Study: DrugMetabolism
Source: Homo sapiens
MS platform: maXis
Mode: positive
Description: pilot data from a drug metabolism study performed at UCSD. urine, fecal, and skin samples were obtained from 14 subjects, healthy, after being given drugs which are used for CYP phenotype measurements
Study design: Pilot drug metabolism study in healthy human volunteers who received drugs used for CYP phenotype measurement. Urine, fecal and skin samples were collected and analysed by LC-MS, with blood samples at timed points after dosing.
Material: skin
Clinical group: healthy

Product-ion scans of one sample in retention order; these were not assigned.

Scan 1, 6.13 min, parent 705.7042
81.0270 / 11, 87.0760 / 8, 89.0546 / 9, 99.0760 / 11, 101.0925 / 21, 117.0880 / 29, 133.0843 / 11, 159.1345 / 28, 166.0888 / 4, 167.1352 / 5, 175.1310 / 14, 177.1115 / 10, 178.1214 / 6, 188.1060 / 4, 207.1478 / 17, 210.1172 / 5, 217.1801 / 20, 219.1617 / 4, 221.1377 / 8, 233.1753 / 15, 236.1714 / 8, 365.1400 / 11, 366.1430 / 7, 702.5228 / 16, 703.4393 / 6, 703.5250 / 7, 704.0038 / 5, 705.6967 / 100

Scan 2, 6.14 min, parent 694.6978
81.0263 / 6, 87.0767 / 7, 89.0544 / 12, 101.0932 / 13, 103.0731 / 5, 117.0873 / 24, 133.0837 / 12, 159.1353 / 28, 161.1182 / 6, 168.1007 / 5, 171.1386 / 10, 175.1320 / 23, 177.1108 / 11, 207.1441 / 9, 217.1792 / 9, 233.1684 / 6, 236.1662 / 5, 309.2766 / 5, 371.2362 / 5, 398.2425 / 5, 429.2743 / 5, 471.3632 / 5, 529.2761 / 4, 691.4611 / 24, 691.9618 / 12, 692.4741 / 9, 692.5463 / 9, 694.6898 / 100

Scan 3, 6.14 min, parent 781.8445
99.0786 / 4, 101.0923 / 12, 103.0698 / 5, 117.0880 / 18, 133.0812 / 4, 157.1183 / 5, 159.1342 / 19, 160.1415 / 4, 171.1348 / 10, 172.1350 / 3, 175.1300 / 7, 177.1116 / 11, 206.1482 / 4, 215.1446 / 4, 217.1804 / 8, 233.1716 / 6, 236.1654 / 9, 265.1834 / 5, 739.4577 / 4, 778.5274 / 13, 779.0308 / 4, 779.5510 / 13, 779.8648 / 12, 780.1898 / 17, 781.8396 / 100

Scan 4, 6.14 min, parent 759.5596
87.0768 / 6, 101.0936 / 4, 103.0723 / 5, 117.0876 / 12, 133.0822 / 6, 159.1355 / 15, 167.1341 / 2, 175.1308 / 7, 178.1231 / 5, 207.1472 / 9, 215.1383 / 2, 217.1797 / 7, 221.1394 / 2, 232.1340 / 2, 233.1782 / 7, 236.1740 / 5, 255.1572 / 2, 275.2169 / 3, 337.1028 / 2, 716.9575 / 4, 717.2020 / 3, 755.5943 / 3, 756.5152 / 13, 756.6075 / 6, 757.0153 / 10, 757.5175 / 46, 758.0215 / 39, 759.5593 / 100

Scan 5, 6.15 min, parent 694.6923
87.0755 / 5, 89.0549 / 9, 101.0931 / 15, 117.0863 / 21, 133.0870 / 6, 159.1355 / 22, 171.1364 / 8, 175.1324 / 22, 177.1101 / 7, 178.1242 / 3, 204.1498 / 5, 207.1450 / 19, 217.1779 / 20, 221.1371 / 6, 232.1247 / 6, 233.1755 / 11, 236.1681 / 8, 261.8456 / 5, 265.1664 / 3, 265.1902 / 5, 355.2404 / 3, 393.2856 / 4, 677.3790 / 4, 689.4211 / 4, 691.4609 / 11, 691.9662 / 7, 692.4575 / 7, 694.6910 / 100

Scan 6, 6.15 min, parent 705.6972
81.0256 / 33, 87.0766 / 9, 101.0922 / 25, 115.0720 / 12, 117.0860 / 37, 133.0825 / 19, 159.1356 / 78, 166.0926 / 10, 175.1303 / 18, 177.1122 / 9, 178.1332 / 14, 188.1036 / 16, 204.1548 / 10, 207.1492 / 21, 217.1805 / 55, 221.1395 / 13, 233.1679 / 13, 265.1897 / 13, 275.1588 / 9, 365.1361 / 39, 670.8708 / 11, 702.5082 / 22, 703.4311 / 10, 703.4593 / 10, 703.5131 / 15, 704.0246 / 10, 705.6985 / 100

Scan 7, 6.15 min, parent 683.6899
81.0262 / 9, 87.0736 / 8, 89.0564 / 25, 101.0921 / 18, 117.0858 / 19, 133.0799 / 8, 138.1138 / 6, 159.1356 / 27, 171.1350 / 11, 175.1314 / 23, 177.1078 / 11, 178.1249 / 6, 186.1237 / 9, 204.1540 / 6, 207.1438 / 21, 217.1790 / 25, 233.1760 / 12, 243.1185 / 8, 337.1007 / 8, 365.1301 / 11, 366.1368 / 14, 401.2634 / 6, 681.4750 / 7, 681.5152 / 9, 683.6817 / 100

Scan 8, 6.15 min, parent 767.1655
81.0259 / 10, 99.0768 / 6, 101.0930 / 11, 108.0819 / 5, 117.0853 / 14, 137.1031 / 5, 159.1360 / 18, 175.1302 / 13, 186.1241 / 6, 204.1543 / 4, 207.1460 / 7, 215.1620 / 6, 217.1807 / 11, 233.1747 / 7, 236.1705 / 6, 291.2258 / 5, 747.4875 / 5, 763.4888 / 4, 763.5464 / 6, 763.5829 / 6, 764.4862 / 7, 764.7305 / 6, 765.0026 / 7, 765.1784 / 5, 765.2296 / 5, 765.5023 / 11, 765.5472 / 21, 767.1627 / 100

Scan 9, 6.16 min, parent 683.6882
81.0258 / 8, 83.0807 / 6, 87.0394 / 9, 99.0760 / 7, 101.0918 / 6, 117.0868 / 30, 133.0853 / 13, 144.0714 / 8, 157.1195 / 8, 159.1370 / 45, 161.1158 / 11, 175.1282 / 15, 177.1061 / 8, 178.1233 / 7, 207.1501 / 10, 217.1782 / 25, 221.1398 / 11, 234.1796 / 6, 235.1603 / 7, 236.1657 / 6, 265.1868 / 10, 337.1095 / 7, 365.1356 / 12, 366.1387 / 11, 648.6273 / 6, 680.4622 / 7, 681.5712 / 7, 683.6860 / 100

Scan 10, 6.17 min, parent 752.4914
87.0754 / 4, 89.0576 / 6, 101.0919 / 9, 117.0880 / 7, 133.0835 / 6, 138.1122 / 5, 157.1139 / 3, 159.1366 / 28, 160.1398 / 5, 166.0889 / 3, 166.1280 / 4, 171.1402 / 12, 175.1319 / 4, 177.1126 / 7, 178.1268 / 6, 199.1201 / 4, 217.1804 / 14, 236.1669 / 10, 275.2190 / 5, 294.2103 / 7, 309.2752 / 4, 337.1050 / 18, 471.3362 / 3, 749.4808 / 8, 749.5322 / 6, 750.5085 / 73, 750.8328 / 8, 752.4913 / 100

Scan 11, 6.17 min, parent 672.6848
81.0254 / 6, 89.0569 / 6, 99.0764 / 13, 101.0925 / 22, 103.0724 / 8, 117.0874 / 37, 118.0954 / 6, 133.0832 / 13, 146.1105 / 6, 157.1216 / 8, 159.1357 / 33, 175.1321 / 24, 177.1099 / 7, 178.1211 / 11, 185.1177 / 6, 207.1458 / 9, 217.1788 / 28, 233.1796 / 20, 244.1677 / 7, 339.2293 / 10, 469.3523 / 7, 507.4258 / 7, 669.4446 / 25, 669.5233 / 57, 669.9442 / 22, 670.4434 / 7, 670.5264 / 35, 672.6785 / 100

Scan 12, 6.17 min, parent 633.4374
87.0737 / 3, 101.0921 / 4, 113.1291 / 2, 117.0893 / 5, 133.0888 / 3, 159.1382 / 6, 171.1402 / 2, 175.1298 / 3, 178.1245 / 3, 186.1307 / 2, 215.1546 / 2, 217.1765 / 4, 219.1509 / 3, 233.1726 / 2, 236.1637 / 5, 309.2876 / 2, 337.1070 / 3, 549.3082 / 2, 630.0753 / 11, 630.4100 / 17, 630.4983 / 7, 630.7535 / 13, 630.9698 / 3, 631.0797 / 2, 631.2614 / 2, 631.4254 / 3, 631.4609 / 3, 633.4385 / 100

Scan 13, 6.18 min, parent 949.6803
117.0880 / 2, 159.1380 / 1, 171.1168 / 1, 171.1398 / 1, 207.1460 / 1, 217.1793 / 1, 515.1975 / 1, 588.3477 / 1, 595.4620 / 1, 782.6241 / 1, 841.0417 / 1, 857.6487 / 1, 889.2339 / 1, 889.5676 / 1, 889.8972 / 1, 913.9379 / 1, 945.6205 / 1, 945.7286 / 6, 946.7264 / 3, 946.9203 / 1, 947.0114 / 1, 947.1488 / 1, 947.6085 / 3, 947.7332 / 1, 947.9377 / 2, 948.0593 / 1, 948.0999 / 1, 949.6816 / 100

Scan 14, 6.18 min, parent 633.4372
87.0752 / 3, 101.0921 / 10, 103.0680 / 4, 117.0887 / 15, 133.0826 / 6, 157.1215 / 2, 159.1344 / 13, 175.1353 / 5, 177.1136 / 3, 207.1446 / 5, 209.1274 / 2, 217.1823 / 7, 236.1646 / 3, 277.2026 / 2, 337.1101 / 2, 420.2889 / 2, 559.4062 / 2, 573.3089 / 4, 574.2995 / 3, 614.3511 / 2, 628.0887 / 2, 630.0701 / 3, 630.4214 / 15, 630.7416 / 15, 631.0855 / 3, 631.3705 / 3, 631.4441 / 5, 633.4348 / 100

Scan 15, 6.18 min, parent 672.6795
81.0262 / 9, 101.0941 / 26, 117.0872 / 27, 133.0843 / 25, 159.1372 / 31, 167.1351 / 15, 175.1328 / 36, 186.1221 / 11, 196.1566 / 9, 204.1516 / 9, 207.1432 / 9, 215.1453 / 13, 217.1786 / 28, 233.1707 / 9, 236.1706 / 13, 291.2116 / 10, 339.2295 / 8, 407.3021 / 9, 487.3167 / 8, 505.3293 / 10, 507.4211 / 15, 669.4435 / 19, 669.5229 / 56, 669.6186 / 8, 669.9510 / 13, 670.4514 / 12, 670.5223 / 53, 672.6766 / 100

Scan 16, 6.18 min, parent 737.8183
89.0554 / 11, 99.0764 / 11, 101.0928 / 19, 103.0740 / 7, 115.0696 / 7, 117.0892 / 37, 133.0826 / 11, 149.1312 / 5, 157.1218 / 6, 159.1349 / 33, 171.1349 / 14, 175.1294 / 13, 177.1118 / 7, 204.1518 / 9, 207.1460 / 12, 217.1781 / 17, 236.1733 / 7, 262.1938 / 6, 265.1860 / 14, 694.6902 / 6, 719.4804 / 6, 734.5117 / 5, 734.5897 / 9, 735.5134 / 20, 735.8231 / 8, 735.9979 / 5, 736.1602 / 14, 737.8136 / 100

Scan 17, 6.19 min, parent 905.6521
81.0265 / 2, 117.0872 / 1, 159.1366 / 8, 175.1297 / 2, 207.1501 / 1, 217.1767 / 4, 236.1715 / 2, 265.1857 / 2, 275.2220 / 1, 307.2147 / 1, 309.2823 / 1, 310.2845 / 1, 352.2542 / 1, 591.4717 / 1, 863.7928 / 1, 901.6555 / 2, 901.7026 / 3, 901.9268 / 2, 902.2576 / 2, 902.6120 / 3, 902.7009 / 2, 902.9350 / 2, 903.0917 / 1, 903.2571 / 2, 903.5859 / 9, 903.6492 / 2, 903.9155 / 13, 905.6534 / 100

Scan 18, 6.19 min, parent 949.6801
90.0615 / 1, 112.0431 / 1, 117.0823 / 1, 171.1326 / 1, 203.1605 / 1, 275.1647 / 1, 371.3086 / 1, 493.3535 / 1, 529.3490 / 1, 723.1395 / 1, 786.7543 / 1, 805.6042 / 1, 867.5750 / 1, 868.0861 / 2, 875.4526 / 1, 886.3027 / 1, 889.5601 / 1, 889.9260 / 1, 890.2554 / 2, 890.7236 / 1, 894.5941 / 1, 901.5815 / 1, 945.7203 / 7, 946.0988 / 1, 946.7136 / 2, 947.6174 / 1, 947.6912 / 1, 949.6752 / 100

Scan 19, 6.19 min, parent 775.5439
87.0405 / 31, 101.0925 / 46, 115.0725 / 55, 117.0864 / 90, 157.1032 / 53, 159.1391 / 29, 175.1320 / 75, 177.1083 / 24, 186.1218 / 67, 215.1461 / 100, 217.1788 / 33, 233.1702 / 65, 244.1679 / 79, 273.1833 / 27, 291.2152 / 31, 349.2582 / 29, 389.2510 / 59, 445.2776 / 29, 447.2980 / 34, 505.3318 / 48, 563.3854 / 43, 564.3786 / 23, 621.4153 / 46, 679.4462 / 24, 737.5032 / 34, 772.5197 / 33, 773.5391 / 28, 773.5768 / 76

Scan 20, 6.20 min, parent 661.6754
89.0544 / 6, 101.0913 / 13, 103.0717 / 6, 115.0723 / 12, 117.0874 / 40, 118.0899 / 9, 133.0827 / 19, 144.0790 / 5, 146.1066 / 9, 159.1343 / 42, 175.1327 / 28, 177.1106 / 10, 178.1218 / 9, 206.1388 / 6, 207.1455 / 20, 210.1169 / 6, 217.1792 / 19, 221.1353 / 6, 233.1755 / 11, 236.1732 / 6, 409.2715 / 5, 471.3608 / 5, 603.9058 / 6, 658.4928 / 7, 659.4877 / 7, 659.8210 / 8, 660.0103 / 9, 661.6693 / 100

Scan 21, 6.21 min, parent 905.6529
101.0938 / 1, 117.0795 / 1, 159.1358 / 2, 171.1396 / 1, 172.1284 / 1, 175.1303 / 1, 199.1784 / 1, 207.1480 / 1, 217.1668 / 1, 218.1849 / 1, 265.1911 / 1, 309.2831 / 1, 601.4886 / 1, 737.4836 / 1, 845.5494 / 1, 846.5772 / 1, 859.8790 / 1, 901.6962 / 3, 902.2576 / 1, 902.6197 / 1, 902.6826 / 2, 903.5782 / 3, 903.6328 / 2, 903.7032 / 1, 903.9065 / 3, 904.0213 / 1, 904.0773 / 1, 905.6526 / 100

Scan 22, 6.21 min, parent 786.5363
81.0261 / 2, 87.0390 / 3, 101.0895 / 5, 117.0857 / 6, 133.0833 / 3, 144.0736 / 3, 159.1364 / 4, 175.1325 / 5, 177.1127 / 2, 186.1219 / 2, 204.1546 / 2, 207.1402 / 2, 217.1803 / 2, 221.1372 / 3, 244.1642 / 2, 365.1374 / 2, 588.5328 / 2, 750.5801 / 2, 782.6277 / 2, 783.5389 / 6, 783.5919 / 4, 783.8711 / 11, 784.0433 / 3, 784.1963 / 4, 784.5477 / 8, 784.6183 / 2, 784.7382 / 2, 786.5371 / 100

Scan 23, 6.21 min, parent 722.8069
81.0249 / 8, 87.0488 / 6, 101.0938 / 14, 117.0886 / 19, 133.0852 / 15, 157.1273 / 8, 159.1360 / 50, 175.1337 / 10, 177.1122 / 14, 206.7722 / 7, 207.1493 / 35, 217.1818 / 28, 218.1818 / 6, 232.1286 / 7, 233.1765 / 6, 236.1671 / 15, 265.1824 / 13, 275.2164 / 6, 379.2661 / 6, 383.1369 / 7, 669.4581 / 6, 688.2682 / 7, 708.7468 / 7, 719.5475 / 17, 720.2119 / 7, 720.5305 / 8, 721.1166 / 11, 722.8041 / 100

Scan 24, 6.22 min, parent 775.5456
81.0263 / 35, 101.0919 / 36, 117.0879 / 95, 133.0823 / 24, 157.1022 / 21, 157.1192 / 23, 159.1354 / 56, 175.1310 / 92, 186.1234 / 100, 214.1378 / 21, 215.1443 / 41, 217.1805 / 26, 233.1737 / 63, 235.1605 / 22, 243.1549 / 30, 244.1665 / 71, 273.1873 / 62, 291.2194 / 23, 302.2091 / 45, 331.2237 / 33, 389.2527 / 45, 447.2870 / 31, 505.3455 / 25, 563.3745 / 39, 621.4188 / 24, 679.4606 / 25, 771.5175 / 24, 773.5751 / 27

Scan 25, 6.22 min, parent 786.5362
89.0526 / 2, 101.0923 / 4, 103.0702 / 3, 117.0869 / 5, 144.0749 / 1, 159.1366 / 4, 175.1313 / 2, 177.1103 / 2, 178.1281 / 1, 186.1213 / 2, 207.1488 / 2, 217.1798 / 4, 232.1320 / 1, 233.1720 / 2, 236.1657 / 2, 365.1316 / 2, 447.3028 / 2, 505.3333 / 2, 563.3691 / 1, 783.5352 / 3, 783.8741 / 4, 784.0557 / 3, 784.2066 / 3, 784.5582 / 7, 784.7515 / 2, 784.8913 / 1, 785.0106 / 3, 786.5366 / 100

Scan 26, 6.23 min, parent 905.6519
133.0812 / 1, 157.1313 / 1, 159.1331 / 1, 175.1231 / 1, 175.1434 / 1, 177.1047 / 1, 217.1992 / 1, 309.2775 / 1, 433.2967 / 1, 477.3378 / 1, 509.2988 / 1, 521.3496 / 1, 601.4989 / 1, 630.3597 / 1, 780.9837 / 1, 829.8557 / 1, 845.1882 / 1, 845.5485 / 1, 845.8798 / 1, 901.5345 / 1, 901.6017 / 1, 901.6960 / 7, 902.5917 / 1, 902.7000 / 2, 903.5649 / 1, 903.6096 / 1, 903.9067 / 1, 905.6525 / 100

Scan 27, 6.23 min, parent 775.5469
81.0258 / 25, 99.0771 / 29, 101.0923 / 40, 115.0709 / 30, 117.0878 / 80, 157.1011 / 34, 157.1195 / 31, 159.1353 / 44, 175.1318 / 79, 185.1157 / 36, 186.1222 / 100, 214.1370 / 27, 215.1440 / 57, 233.1750 / 58, 243.1580 / 27, 244.1656 / 87, 273.1867 / 46, 302.2078 / 37, 389.2484 / 30, 447.2958 / 55, 505.3359 / 28, 563.3795 / 30, 621.4216 / 28, 679.4610 / 26, 737.5035 / 25, 771.5089 / 25, 772.0195 / 27, 773.5727 / 39

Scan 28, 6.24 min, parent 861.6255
89.0535 / 1, 101.0930 / 1, 117.0863 / 2, 133.0835 / 1, 159.1395 / 3, 167.1338 / 1, 171.1357 / 2, 175.1307 / 2, 196.1526 / 1, 217.1785 / 3, 221.1360 / 1, 237.1658 / 1, 298.1735 / 1, 787.0289 / 1, 801.5120 / 1, 816.1846 / 1, 819.5073 / 1, 857.6568 / 2, 858.0461 / 1, 858.2391 / 2, 858.5637 / 1, 858.6492 / 1, 858.6836 / 1, 859.5499 / 5, 859.6793 / 1, 859.8858 / 9, 860.0714 / 1, 861.6260 / 100

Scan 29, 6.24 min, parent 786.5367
81.0262 / 2, 89.0566 / 1, 101.0931 / 2, 117.0895 / 3, 133.0811 / 1, 159.1367 / 3, 175.1323 / 2, 186.1236 / 1, 207.1488 / 3, 217.1788 / 3, 233.1728 / 2, 236.1687 / 2, 275.2247 / 1, 365.1366 / 1, 389.2560 / 1, 621.4184 / 1, 679.4334 / 2, 742.2139 / 3, 783.5319 / 4, 783.5746 / 2, 783.6075 / 2, 783.8732 / 2, 784.0634 / 4, 784.1956 / 5, 784.5406 / 4, 784.7587 / 2, 784.8654 / 2, 786.5387 / 100

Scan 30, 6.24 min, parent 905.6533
133.0840 / 1, 171.1362 / 2, 175.1297 / 1, 207.1473 / 2, 227.1958 / 1, 233.1766 / 2, 283.2589 / 1, 309.2758 / 2, 341.0718 / 1, 433.2920 / 1, 573.2915 / 1, 573.3552 / 1, 601.4866 / 1, 602.4911 / 1, 607.2178 / 1, 635.3362 / 1, 817.4533 / 1, 830.2856 / 1, 845.2217 / 1, 845.5464 / 1, 846.5424 / 1, 901.5005 / 1, 901.5917 / 1, 901.6979 / 5, 902.7084 / 4, 903.5910 / 2, 903.6906 / 2, 905.6545 / 100

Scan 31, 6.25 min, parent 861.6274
81.0253 / 1, 87.0746 / 1, 117.0864 / 1, 159.1371 / 1, 175.1283 / 1, 177.1119 / 1, 188.1079 / 1, 191.1168 / 1, 196.1486 / 1, 199.1633 / 1, 207.1472 / 1, 217.1788 / 3, 218.1852 / 1, 236.1616 / 1, 265.1899 / 1, 309.2814 / 1, 786.5530 / 1, 819.5028 / 1, 857.6561 / 1, 857.8976 / 1, 858.6003 / 1, 858.6810 / 1, 859.0781 / 1, 859.5530 / 3, 859.8846 / 5, 861.6277 / 100

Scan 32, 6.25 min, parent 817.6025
101.0908 / 4, 117.0884 / 8, 133.0834 / 2, 159.1363 / 15, 175.1307 / 6, 178.1258 / 4, 207.1444 / 5, 217.1792 / 8, 233.1663 / 3, 236.1664 / 5, 291.2140 / 3, 813.6508 / 3, 814.2122 / 6, 814.5366 / 8, 814.8940 / 3, 815.5266 / 37, 815.8601 / 59, 817.5995 / 100

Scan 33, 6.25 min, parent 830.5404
87.0771 / 7, 89.0536 / 5, 99.0766 / 4, 101.0936 / 4, 115.0753 / 4, 117.0879 / 12, 133.0846 / 7, 159.1360 / 27, 175.1302 / 9, 177.0937 / 3, 207.1514 / 9, 217.1793 / 22, 221.1396 / 4, 236.1660 / 8, 265.1903 / 6, 275.2237 / 4, 309.2734 / 4, 661.4563 / 9, 662.4504 / 3, 826.8391 / 4, 826.9036 / 6, 827.8607 / 3, 828.5612 / 10, 828.8884 / 9, 829.0168 / 4, 830.5406 / 100

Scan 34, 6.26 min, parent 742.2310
87.0374 / 11, 87.0773 / 7, 89.0543 / 19, 101.0911 / 27, 103.0722 / 10, 117.0878 / 58, 124.0780 / 8, 133.0815 / 25, 155.0946 / 7, 159.1372 / 46, 161.1473 / 7, 167.1285 / 7, 175.1310 / 23, 176.1316 / 11, 177.1135 / 15, 196.1578 / 8, 207.1461 / 23, 217.1803 / 32, 221.1396 / 7, 233.1739 / 26, 236.1626 / 13, 243.1550 / 8, 301.2122 / 10, 739.5577 / 11, 739.8607 / 13, 740.5319 / 7, 740.5896 / 12, 742.2205 / 100

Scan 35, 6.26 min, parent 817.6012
89.0556 / 1, 101.0932 / 3, 115.0747 / 1, 117.0884 / 5, 157.1210 / 1, 159.1357 / 5, 167.1354 / 1, 175.1317 / 2, 178.1220 / 1, 207.1467 / 4, 217.1804 / 4, 221.1385 / 1, 233.1730 / 2, 236.1716 / 1, 244.1625 / 1, 265.1904 / 1, 309.2764 / 1, 407.3066 / 1, 735.5219 / 2, 775.2394 / 1, 787.0421 / 1, 813.8746 / 2, 814.2060 / 4, 814.5519 / 1, 815.1992 / 1, 815.5272 / 18, 815.8648 / 20, 817.6000 / 100

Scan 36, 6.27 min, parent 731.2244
81.0268 / 26, 89.0550 / 14, 101.0917 / 43, 117.0871 / 100, 118.0912 / 10, 133.0855 / 12, 146.1124 / 12, 159.1379 / 76, 161.1165 / 11, 175.1331 / 35, 177.1132 / 16, 178.1262 / 12, 188.1028 / 9, 207.1509 / 23, 217.1801 / 44, 218.1802 / 11, 221.1368 / 10, 232.1330 / 12, 233.1804 / 10, 234.1764 / 10, 265.1891 / 26, 275.2181 / 14, 283.2591 / 10, 291.2124 / 10, 309.2809 / 10, 669.9351 / 9, 721.3709 / 9, 729.5359 / 40

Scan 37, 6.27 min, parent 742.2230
81.0272 / 16, 87.0407 / 10, 89.0559 / 17, 101.0930 / 20, 103.0722 / 10, 115.0738 / 12, 117.0876 / 42, 124.0747 / 10, 131.0698 / 13, 133.0801 / 17, 159.1352 / 76, 161.1162 / 12, 175.0926 / 13, 175.1332 / 37, 177.1065 / 14, 196.1556 / 10, 204.1530 / 10, 207.1470 / 22, 217.1775 / 43, 218.1837 / 11, 233.1768 / 29, 236.1708 / 16, 255.1561 / 10, 501.6745 / 10, 739.4440 / 9, 740.5835 / 10, 740.7226 / 17, 742.2205 / 100

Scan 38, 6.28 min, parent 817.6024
101.0922 / 2, 117.0851 / 1, 133.0829 / 1, 159.1368 / 7, 171.1351 / 1, 175.1317 / 3, 177.1163 / 1, 178.1250 / 1, 196.1523 / 1, 207.1460 / 3, 217.1798 / 3, 233.1733 / 1, 236.1686 / 2, 327.2508 / 1, 813.6494 / 1, 813.8677 / 2, 814.1971 / 1, 814.5403 / 2, 814.6421 / 2, 814.8644 / 1, 815.2072 / 1, 815.5264 / 11, 815.7446 / 1, 815.8615 / 20, 816.0803 / 1, 817.6009 / 100

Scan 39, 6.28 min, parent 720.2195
81.0268 / 15, 87.0390 / 19, 87.0750 / 18, 89.0541 / 34, 101.0916 / 61, 117.0876 / 48, 133.0840 / 31, 159.1354 / 100, 167.1319 / 20, 175.1323 / 43, 177.1086 / 42, 178.1189 / 19, 186.1205 / 19, 204.1501 / 14, 207.1457 / 41, 217.1791 / 66, 219.1620 / 13, 233.1777 / 37, 236.1679 / 18, 243.1519 / 12, 254.1364 / 13, 275.2206 / 15, 291.2176 / 17, 323.2343 / 14, 327.2525 / 26, 513.3856 / 13, 717.4871 / 20, 717.5359 / 16

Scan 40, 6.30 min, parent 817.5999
81.0280 / 1, 101.0909 / 2, 117.0865 / 4, 133.0823 / 1, 159.1366 / 3, 166.1239 / 1, 171.1356 / 1, 172.1412 / 1, 175.1301 / 1, 207.1480 / 3, 217.1758 / 1, 233.1729 / 2, 265.1887 / 1, 294.7176 / 1, 309.1897 / 1, 309.2798 / 1, 337.0995 / 1, 493.3335 / 1, 758.4162 / 1, 813.6477 / 1, 814.2083 / 2, 814.5386 / 2, 814.6420 / 1, 814.8961 / 1, 815.5348 / 7, 815.8622 / 8, 816.0656 / 1, 817.5999 / 100

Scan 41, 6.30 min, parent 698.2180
81.0253 / 52, 87.0747 / 21, 89.0560 / 47, 99.0744 / 22, 101.0911 / 74, 102.0957 / 19, 103.0739 / 17, 117.0874 / 86, 133.0836 / 37, 157.0997 / 14, 157.1213 / 16, 159.1355 / 100, 166.0867 / 20, 167.1351 / 21, 175.1319 / 64, 176.1391 / 20, 177.1131 / 57, 178.1272 / 15, 186.1187 / 27, 196.1547 / 18, 199.1211 / 17, 207.1494 / 27, 217.1776 / 89, 221.1379 / 21, 232.1273 / 17, 233.1767 / 44, 275.2220 / 20, 695.5815 / 19

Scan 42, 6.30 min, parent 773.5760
99.0756 / 2, 101.0915 / 8, 117.0873 / 7, 133.0839 / 3, 157.1022 / 3, 159.1366 / 12, 175.1303 / 6, 177.1139 / 2, 178.1298 / 2, 185.1144 / 2, 186.1236 / 5, 207.1462 / 5, 215.1423 / 3, 217.1801 / 7, 233.1754 / 6, 236.1674 / 3, 244.1635 / 3, 273.1889 / 2, 505.3359 / 2, 621.4191 / 2, 731.4555 / 2, 769.6693 / 3, 770.1904 / 2, 770.6864 / 7, 771.5062 / 27, 771.8339 / 25, 772.0142 / 8, 773.5741 / 100

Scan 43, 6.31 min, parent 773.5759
81.0257 / 5, 87.0754 / 2, 99.0763 / 2, 101.0923 / 6, 117.0869 / 6, 159.1368 / 7, 175.1304 / 6, 177.1091 / 2, 186.1201 / 2, 207.1489 / 5, 215.1465 / 3, 217.1807 / 6, 233.1737 / 2, 236.1668 / 3, 265.1928 / 2, 291.2142 / 1, 331.2275 / 1, 769.6767 / 4, 769.8455 / 2, 770.1820 / 4, 770.5111 / 3, 770.5797 / 1, 770.6719 / 5, 771.5020 / 24, 771.6771 / 2, 771.8348 / 25, 772.0137 / 5, 773.5739 / 100

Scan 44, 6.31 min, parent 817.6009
101.0909 / 1, 108.0832 / 1, 117.0890 / 2, 133.0824 / 1, 167.1362 / 1, 171.1361 / 1, 175.1299 / 1, 177.1084 / 1, 186.1226 / 1, 217.1837 / 2, 233.1764 / 1, 236.1866 / 1, 299.0542 / 1, 309.2763 / 1, 337.0972 / 1, 438.2843 / 1, 755.5406 / 1, 813.6024 / 1, 813.6536 / 1, 814.3442 / 1, 814.5488 / 2, 814.5790 / 2, 814.6444 / 2, 815.5344 / 5, 815.6428 / 1, 815.8564 / 4, 816.0576 / 6, 817.5997 / 100

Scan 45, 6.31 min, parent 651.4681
81.0271 / 27, 87.0751 / 19, 89.0548 / 20, 101.0918 / 38, 103.0698 / 18, 117.0879 / 36, 133.0877 / 14, 159.1363 / 74, 175.1302 / 42, 176.1365 / 15, 177.1124 / 25, 178.1255 / 21, 207.1462 / 59, 208.1510 / 14, 217.1784 / 64, 233.1728 / 29, 236.1673 / 23, 265.1904 / 30, 275.2232 / 24, 294.2101 / 15, 337.1051 / 100, 338.1072 / 22, 352.7601 / 16, 373.2603 / 12, 529.3677 / 11, 648.4816 / 12, 649.4249 / 61, 649.7628 / 99

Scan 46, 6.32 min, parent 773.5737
89.0559 / 1, 101.0926 / 3, 117.0889 / 4, 159.1367 / 5, 167.1336 / 1, 171.1365 / 2, 175.1335 / 2, 178.1252 / 2, 186.1236 / 2, 207.1452 / 3, 217.1795 / 4, 233.1763 / 2, 265.1914 / 1, 291.2128 / 1, 294.2066 / 1, 447.2982 / 1, 769.6671 / 4, 770.1787 / 2, 770.5240 / 2, 770.6726 / 6, 770.8558 / 1, 771.1721 / 1, 771.1989 / 1, 771.5021 / 25, 771.6765 / 2, 771.8362 / 20, 772.0184 / 2, 773.5742 / 100

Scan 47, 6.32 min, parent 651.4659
81.0256 / 22, 87.0412 / 13, 89.0549 / 12, 101.0934 / 16, 103.0693 / 9, 117.0873 / 32, 118.0870 / 7, 159.1361 / 79, 160.1391 / 15, 175.1310 / 31, 177.1111 / 12, 178.1227 / 19, 207.1473 / 43, 208.1474 / 10, 217.1809 / 63, 218.1840 / 9, 233.1738 / 10, 236.1681 / 20, 265.1945 / 13, 275.2192 / 10, 337.1058 / 100, 338.1100 / 25, 355.2480 / 11, 373.2523 / 10, 407.3701 / 11, 648.4919 / 11, 649.4266 / 45, 649.7583 / 38

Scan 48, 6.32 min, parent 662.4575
81.0273 / 8, 87.0402 / 5, 87.0785 / 3, 89.0551 / 3, 101.0920 / 6, 103.0712 / 3, 108.0813 / 10, 115.0708 / 10, 117.0879 / 37, 124.0776 / 4, 133.0844 / 9, 137.1035 / 11, 157.1227 / 4, 159.1364 / 18, 166.1220 / 3, 175.1301 / 30, 195.1487 / 4, 204.1568 / 5, 207.1487 / 6, 233.1725 / 18, 236.1679 / 8, 493.3640 / 4, 541.3994 / 6, 551.3232 / 4, 581.4844 / 4, 607.3969 / 3, 659.9823 / 4, 662.4586 / 100

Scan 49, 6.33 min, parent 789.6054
87.0400 / 2, 99.0783 / 2, 101.0928 / 2, 117.0864 / 7, 137.1082 / 2, 159.1379 / 4, 175.1303 / 9, 186.1211 / 2, 207.1470 / 4, 217.1786 / 3, 233.1749 / 3, 262.2013 / 3, 316.2157 / 2, 748.5077 / 2, 785.5333 / 4, 786.0342 / 3, 786.1747 / 20, 786.5213 / 22, 786.6898 / 2, 786.8475 / 11, 787.0322 / 8, 787.1719 / 6, 787.5005 / 4, 787.5432 / 7, 787.6674 / 2, 787.9903 / 2, 788.0484 / 2, 789.6067 / 100

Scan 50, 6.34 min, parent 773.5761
81.0264 / 1, 101.0921 / 3, 115.0730 / 1, 117.0875 / 3, 133.0849 / 1, 157.1150 / 1, 159.1378 / 4, 178.1233 / 1, 206.1404 / 1, 207.1439 / 2, 215.1437 / 1, 217.1791 / 3, 236.1669 / 1, 244.1676 / 2, 496.3273 / 1, 769.6836 / 3, 770.1805 / 2, 770.5214 / 3, 770.6762 / 4, 771.2842 / 1, 771.5020 / 14, 771.5732 / 1, 771.6016 / 1, 771.6751 / 4, 771.7688 / 1, 771.8367 / 15, 772.0061 / 1, 773.5740 / 100

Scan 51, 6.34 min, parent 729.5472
83.0822 / 1, 89.0517 / 1, 101.0945 / 4, 115.0720 / 2, 117.0893 / 5, 133.0855 / 3, 159.1354 / 9, 167.1365 / 3, 171.1337 / 2, 172.1153 / 1, 175.1358 / 3, 177.1120 / 2, 207.1471 / 3, 217.1774 / 6, 221.1390 / 3, 233.1734 / 2, 277.1969 / 1, 291.2139 / 2, 635.3873 / 2, 647.4748 / 3, 648.4751 / 3, 687.4364 / 2, 726.4724 / 2, 726.8325 / 2, 727.4771 / 11, 727.5358 / 1, 727.8066 / 19, 729.5483 / 100
